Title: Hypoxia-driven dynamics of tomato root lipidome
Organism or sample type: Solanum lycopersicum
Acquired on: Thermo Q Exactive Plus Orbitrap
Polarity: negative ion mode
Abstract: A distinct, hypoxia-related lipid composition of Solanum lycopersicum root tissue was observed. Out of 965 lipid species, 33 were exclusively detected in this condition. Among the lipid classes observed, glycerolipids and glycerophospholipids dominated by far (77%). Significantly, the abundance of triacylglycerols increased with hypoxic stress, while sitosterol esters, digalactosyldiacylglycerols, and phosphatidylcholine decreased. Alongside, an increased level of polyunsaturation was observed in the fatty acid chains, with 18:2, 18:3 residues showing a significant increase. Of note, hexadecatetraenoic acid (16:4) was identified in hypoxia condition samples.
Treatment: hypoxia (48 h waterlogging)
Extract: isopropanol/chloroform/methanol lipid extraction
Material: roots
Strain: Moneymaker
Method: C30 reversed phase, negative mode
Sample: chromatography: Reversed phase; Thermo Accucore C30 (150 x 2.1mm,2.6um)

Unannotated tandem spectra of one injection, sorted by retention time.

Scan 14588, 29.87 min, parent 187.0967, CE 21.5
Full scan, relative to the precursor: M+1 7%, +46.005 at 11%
| m/z | rel. int. |
|---|---|
| 59.012 | 4 |
| 86.888 | 3 |
| 88.862 | 3 |
| 99.924 | 3 |
| 115.919 | 3 |
| 125.096 | 50 |
| 129.952 | 3 |
| 142.897 | 12 |
| 143.897 | 14 |
| 158.892 | 17 |
| 159.893 | 23 |
| 187.097 | 100 |

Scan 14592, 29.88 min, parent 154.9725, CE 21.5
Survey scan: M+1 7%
| m/z | rel. int. |
|---|---|
| 58.990 | 13 |
| 60.986 | 23 |
| 68.994 | 14 |
| 71.086 | 8 |
| 112.984 | 100 |

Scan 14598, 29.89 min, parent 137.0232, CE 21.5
| m/z | rel. int. |
|---|---|
| 52.970 | 21 |
| 55.988 | 16 |
| 93.033 | 100 |
| 93.044 | 91 |
| 137.023 | 86 |

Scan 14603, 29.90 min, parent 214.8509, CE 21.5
| m/z | rel. int. |
|---|---|
| 182.859 | 100 |
| 214.849 | 19 |

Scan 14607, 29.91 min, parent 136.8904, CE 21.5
| m/z | rel. int. |
|---|---|
| 93.033 | 9 |
| 93.044 | 8 |
| 109.084 | 1 |
| 136.890 | 100 |

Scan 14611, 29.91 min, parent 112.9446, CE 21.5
| m/z | rel. int. |
|---|---|
| 68.994 | 100 |

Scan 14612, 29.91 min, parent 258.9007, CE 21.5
| m/z | rel. int. |
|---|---|
| 99.924 | 6 |
| 164.888 | 74 |
| 177.880 | 6 |
| 200.858 | 100 |
| 226.808 | 12 |
| 258.904 | 6 |

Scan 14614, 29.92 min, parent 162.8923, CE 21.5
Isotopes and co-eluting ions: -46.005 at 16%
| m/z | rel. int. |
|---|---|
| 101.922 | 4 |
| 118.991 | 7 |
| 119.048 | 4 |
| 162.893 | 100 |

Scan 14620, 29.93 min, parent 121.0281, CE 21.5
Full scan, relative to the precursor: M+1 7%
| m/z | rel. int. |
|---|---|
| 71.055 | 9 |
| 71.059 | 5 |
| 94.028 | 4 |
| 121.028 | 100 |

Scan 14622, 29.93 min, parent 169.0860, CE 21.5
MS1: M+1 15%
| m/z | rel. int. |
|---|---|
| 51.949 | 4 |
| 71.049 | 11 |
| 92.898 | 4 |
| 125.060 | 4 |
| 125.096 | 100 |
| 134.864 | 11 |
| 134.894 | 9 |
| 169.086 | 40 |

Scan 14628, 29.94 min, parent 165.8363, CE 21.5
| m/z | rel. int. |
|---|---|
| 82.990 | 6 |
| 109.992 | 5 |
| 165.836 | 100 |

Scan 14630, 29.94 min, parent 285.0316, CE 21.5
| m/z | rel. int. |
|---|---|
| 112.984 | 15 |
| 158.889 | 10 |
| 252.877 | 100 |
